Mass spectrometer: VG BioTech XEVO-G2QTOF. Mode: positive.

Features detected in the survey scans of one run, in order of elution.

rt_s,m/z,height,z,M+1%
843,171.153,1.1e2,-,-
845,241.894,1.8e2,-,-
845,131.967,1.4e2,-,-
845,182.959,1.3e2,-,-
845,96.961,1.2e2,-,-
845,187.964,1.6e2,-,-
845,184.991,1.3e2,-,-
845,89.938,1.2e2,-,-
847,187.961,1.6e2,-,-
847,182.988,3.3e2,-,-
847,146.933,1.7e2,-,-
847,136.957,1.5e2,-,-
848,145.930,3.5e2,-,-
848,133.952,1.1e2,-,-
848,198.908,1.0e2,-,-
848,145.927,2.7e2,-,-
849,145.953,1.7e2,-,-
850,117.934,3.4e2,-,-
850,161.972,1.4e2,-,-
850,153.130,1.2e2,-,-
850,235.870,1.1e2,-,-
851,184.984,3.0e2,-,-
851,114.966,1.1e2,-,-
852,136.953,2.1e2,-,-
852,156.965,2.1e2,-,-
852,183.968,1.0e2,-,-
853,117.940,1.2e2,-,-
854,131.929,1.0e2,-,-
855,142.955,2.4e2,-,-
855,303.883,1.2e2,-,-
855,130.011,1.1e2,-,-
855,161.971,1.6e2,-,-
855,223.060,1.2e2,-,-
856,187.961,2.2e2,-,-
856,169.980,1.0e2,-,-
857,114.967,1.1e2,-,-
857,117.933,3.1e2,-,-
857,139.961,2.9e2,-,-
857,146.938,2.3e2,-,-
858,258.884,1.0e2,-,-
858,140.962,1.1e2,-,-
859,116.946,1.2e2,-,-
859,147.930,1.0e2,-,-
859,96.961,1.6e2,-,-
859,171.992,1.3e2,-,-
860,164.944,1.7e2,-,-
860,142.958,2.5e2,-,-
860,241.883,1.1e2,-,-
861,161.972,1.4e2,-,-
861,275.891,1.2e2,-,-
861,164.948,1.6e2,-,-
861,146.942,1.4e2,-,-
861,184.961,1.1e2,-,-
861,145.956,1.7e2,-,-
861,114.970,1.5e2,-,-
861,186.982,1.5e2,-,-
862,89.938,1.0e2,-,-
863,171.994,2.7e2,-,-
863,182.963,1.9e2,-,-
864,176.971,1.2e2,-,-
864,142.959,2.5e2,-,-
864,139.968,1.6e2,-,-
864,145.929,3.4e2,-,-
864,112.952,1.0e2,-,-
865,145.952,1.4e2,-,-
865,182.959,1.9e2,-,-
865,164.947,1.4e2,-,-
865,136.949,1.3e2,-,-
865,147.933,1.3e2,-,-
865,154.966,1.3e2,-,-
866,117.937,2.7e2,-,-
866,202.953,1.0e2,-,-
867,128.972,1.5e2,-,-
867,96.961,2.3e2,-,-
867,184.992,1.4e2,-,-
867,161.970,1.3e2,-,-
867,133.949,1.0e2,-,-
868,139.963,2.9e2,-,-
868,96.965,1.1e2,-,-
869,153.954,1.2e2,-,-
869,258.893,1.1e2,-,-
869,114.968,1.3e2,-,-
869,131.928,1.1e2,-,-
870,145.932,2.2e2,-,-
870,136.952,1.8e2,-,-
870,161.966,1.8e2,-,-
870,128.968,1.4e2,-,-
872,97.968,3.0e2,-,-
872,142.960,2.6e2,-,-
873,182.962,1.6e2,-,-
873,171.993,1.3e2,-,-
873,145.954,1.2e2,-,-
873,187.960,1.3e2,-,-
873,163.963,1.2e2,-,-
874,156.970,2.0e2,-,-
874,112.956,2.0e2,-,-
874,107.952,1.6e2,-,-
874,161.970,1.4e2,-,-
874,131.966,1.1e2,-,-
874,96.964,2.1e2,-,-
